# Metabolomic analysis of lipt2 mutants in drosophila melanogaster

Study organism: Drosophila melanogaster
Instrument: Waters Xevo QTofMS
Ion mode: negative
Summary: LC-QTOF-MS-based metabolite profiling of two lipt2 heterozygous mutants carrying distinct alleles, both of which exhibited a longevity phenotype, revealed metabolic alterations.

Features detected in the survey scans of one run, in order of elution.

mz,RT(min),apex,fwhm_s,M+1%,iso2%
61.018,12.08,4.1e0,11,-,-
132.991,12.11,2.0e0,8,-,-
158.990,12.13,1.1e1,7,-,-
288.183,12.13,8.1e0,5,-,-
577.217,12.13,2.0e0,6,-,-
306.972,12.13,2.0e0,6,-,-
96.964,12.14,6.1e0,7,-,-
155.068,12.16,9.2e0,12,-,-
274.163,12.16,8.1e0,4,-,-
188.972,12.16,6.1e0,5,-,-
90.997,12.16,5.1e0,5,-,-
899.503,12.16,4.1e0,5,-,-
913.544,12.18,1.3e1,4,-,-
155.070,12.18,1.2e1,5,-,-
129.096,12.18,4.1e0,5,-,-
202.985,12.19,1.5e1,4,-,-
219.005,12.19,3.5e0,6,-,-
182.982,12.20,8.1e0,5,-,-
127.999,12.20,7.1e0,6,-,-
105.019,12.21,6.1e0,6,-,-
209.006,12.21,6.1e0,8,-,-
102.952,12.22,1.1e1,5,-,-
89.023,12.22,1.0e1,20,-,-
128.962,12.22,9.1e0,7,-,-
154.085,12.22,6.1e0,4,-,-
284.985,12.26,2.0e0,4,-,-
393.116,12.28,1.5e1,4,-,-
72.944,12.30,3.0e0,4,-,-
87.047,12.32,4.1e0,6,-,-
105.019,12.33,6.1e0,6,-,-
188.964,12.33,4.4e0,6,-,-
89.021,12.35,1.0e1,6,-,-
135.045,12.36,6.1e0,4,-,-
104.951,12.36,5.1e0,4,-,-
96.042,12.39,3.0e0,7,-,-
202.987,12.40,1.1e1,4,-,-
142.832,12.40,2.0e0,6,-,-
223.017,12.41,1.1e1,6,-,-
182.983,12.42,7.9e0,6,-,-
128.005,12.42,6.5e0,9,-,-
142.340,12.42,4.1e0,6,-,-
238.996,12.42,4.1e0,6,-,-
100.932,12.42,4.1e0,8,-,-
130.946,12.43,5.1e0,6,-,-
156.100,12.43,5.1e0,9,-,-
105.015,12.43,5.0e0,4,-,-
61.018,12.43,4.1e0,8,-,-
70.946,12.48,5.1e0,5,-,-
212.071,12.50,4.1e0,6,-,-
180.979,12.51,3.0e0,4,-,-
202.988,12.54,9.1e0,6,-,-
129.091,12.56,1.0e1,6,-,-
116.971,12.57,6.1e0,3,-,-
128.001,12.58,6.1e0,9,-,-
87.046,12.60,7.1e0,10,-,-
144.977,12.60,4.1e0,8,-,-
102.957,12.61,1.0e1,12,-,-
103.038,12.62,5.1e0,6,-,-
101.020,12.64,3.0e0,8,-,-
144.977,12.65,4.1e0,8,-,-
158.990,12.70,1.1e1,15,-,-
287.151,12.70,2.0e0,7,-,-
288.181,12.71,1.6e1,6,-,-
78.959,12.71,7.1e0,6,-,-
70.949,12.71,3.0e0,4,-,-
132.990,12.71,3.0e0,5,-,-
157.091,12.72,9.1e0,8,-,-
172.992,12.72,2.0e0,5,-,-
104.951,12.74,6.1e0,6,-,-
155.067,12.78,8.1e0,14,-,-
145.046,12.78,2.0e0,6,-,-
129.974,12.78,2.0e0,8,-,-
114.056,12.79,5.1e0,4,-,-
120.038,12.79,4.0e0,5,-,-
91.003,12.81,6.1e0,8,-,-
182.989,12.83,1.6e1,12,-,-
288.186,12.83,6.1e0,8,-,-
155.072,12.84,1.1e1,9,-,-
170.086,12.84,3.0e0,6,-,-
89.023,12.86,1.4e1,15,-,-
73.026,12.86,4.1e0,3,-,-
114.049,12.86,4.1e0,6,-,-
61.993,12.86,4.1e0,4,-,-
132.984,12.86,2.0e0,8,-,-
128.959,12.88,1.7e1,8,-,-
87.043,12.88,5.1e0,8,-,-
187.009,12.89,3.0e0,6,-,-
200.131,12.91,6.1e0,3,-,-
89.025,12.92,1.1e1,10,-,-
158.994,12.93,1.1e1,8,-,-
105.016,12.93,6.1e0,8,-,-
217.004,12.95,1.5e1,6,-,-
146.967,12.95,3.0e0,4,-,-
115.068,12.96,4.1e0,6,-,-
180.980,12.97,5.1e0,6,-,-
103.040,12.98,5.1e0,6,-,-
91.003,12.99,1.1e1,4,-,-
102.958,12.99,6.1e0,9,-,-
289.056,12.99,2.0e0,4,-,-
202.990,13.02,5.1e0,6,-,-
194.991,13.02,3.0e0,4,-,-
156.107,13.03,1.0e1,8,-,-
105.021,13.03,6.3e0,10,-,-
241.154,13.03,4.1e0,3,-,-
142.259,13.03,3.0e0,5,-,-
154.086,13.04,7.0e0,8,-,-
103.038,13.04,5.0e0,6,-,-
182.994,13.05,1.4e1,13,-,-
101.027,13.05,2.0e0,6,-,-
116.974,13.06,6.1e0,8,-,-
128.007,13.07,7.2e0,5,-,-
91.002,13.11,6.1e0,7,-,-
87.047,13.11,6.1e0,9,-,-
169.046,13.11,3.0e0,4,-,-
158.990,13.12,9.6e0,5,-,-
61.018,13.13,6.1e0,6,-,-
96.043,13.13,3.0e0,6,-,-
70.949,13.14,5.1e0,4,-,-
238.996,13.16,3.0e0,9,-,-
89.025,13.17,9.1e0,3,-,-
72.945,13.17,3.0e0,5,-,-
224.160,13.18,1.2e1,4,-,-
182.989,13.20,1.4e1,7,-,-
217.000,13.20,1.4e1,13,-,-
157.994,13.21,5.1e0,10,-,-
202.984,13.23,7.1e0,6,-,-
60.018,13.25,1.6e1,13,-,-
155.074,13.26,1.0e1,6,-,-
103.037,13.26,3.0e0,7,-,-
68.996,13.26,2.0e0,6,-,-
143.023,13.28,7.4e0,5,-,-
244.156,13.28,5.1e0,6,-,-
89.021,13.30,1.1e1,8,-,-
530.238,13.30,9.1e0,3,-,-
102.958,13.30,8.1e0,14,-,-
87.044,13.30,5.1e0,14,-,-
111.083,13.30,4.1e0,5,-,-
101.022,13.30,3.0e0,5,-,-
179.060,13.31,6.1e0,5,-,-
96.966,13.32,6.1e0,10,-,-
148.062,13.33,3.0e0,8,-,-
60.207,13.33,2.0e0,6,-,-
116.974,13.34,8.0e0,6,-,-
91.005,13.35,7.5e0,10,-,-
144.976,13.35,7.1e0,11,-,-
89.026,13.38,1.3e1,7,-,-
194.996,13.39,4.9e0,4,-,-
228.161,13.40,1.4e1,5,-,-
121.035,13.40,6.1e0,4,-,-
202.986,13.40,5.1e0,7,-,-
169.049,13.40,3.0e0,8,-,-
201.101,13.40,2.0e0,5,-,-
128.960,13.42,1.6e1,7,-,-
143.110,13.48,1.4e1,10,-,-
60.015,13.51,1.2e1,6,-,-
89.026,13.52,1.6e1,22,-,-
218.135,13.53,3.0e0,8,-,-
157.085,13.54,7.5e0,4,-,-
170.120,13.54,2.0e0,8,-,-
217.007,13.55,1.3e1,11,-,-
87.044,13.56,7.1e0,6,-,-
70.944,13.56,5.1e0,8,-,-
104.952,13.58,3.0e0,8,-,-
105.022,13.59,5.1e0,6,-,-
61.017,13.59,5.1e0,6,-,-
184.097,13.60,4.1e0,6,-,-
226.151,13.63,3.0e0,8,-,-
223.024,13.65,1.1e1,5,-,-
154.085,13.65,3.0e0,8,-,-
125.043,13.66,6.1e0,4,-,-
100.932,13.66,3.0e0,6,-,-
128.961,13.67,1.5e1,11,-,-
155.067,13.67,8.4e0,6,-,-
91.003,13.70,8.1e0,4,-,-
114.052,13.70,6.1e0,6,-,-
142.219,13.70,3.0e0,4,-,-
169.052,13.72,5.1e0,9,-,-
118.972,13.72,4.1e0,7,-,-
60.018,13.73,1.0e1,6,-,-
245.093,13.74,8.1e0,5,-,-
332.197,13.74,2.0e0,6,-,-
313.224,13.75,5.1e0,6,-,-
424.109,13.75,2.0e0,4,-,-
61.988,13.76,3.0e0,4,-,-
116.974,13.77,6.1e0,6,-,-
73.030,13.77,5.1e0,6,-,-
229.001,13.77,4.1e0,4,-,-
87.049,13.79,5.1e0,4,-,-
308.196,13.80,1.3e1,5,-,-
776.274,13.80,6.1e0,6,-,-
91.001,13.81,8.1e0,9,-,-
61.017,13.81,5.1e0,6,-,-
511.090,13.90,1.1e1,5,-,-
295.114,13.90,1.0e1,6,-,-
155.068,13.90,9.1e0,10,-,-
224.031,13.90,8.1e0,3,-,-
169.056,13.90,5.9e0,5,-,-
168.989,13.90,5.1e0,4,-,-
204.124,13.90,2.0e0,4,-,-
156.107,13.91,5.1e0,6,-,-
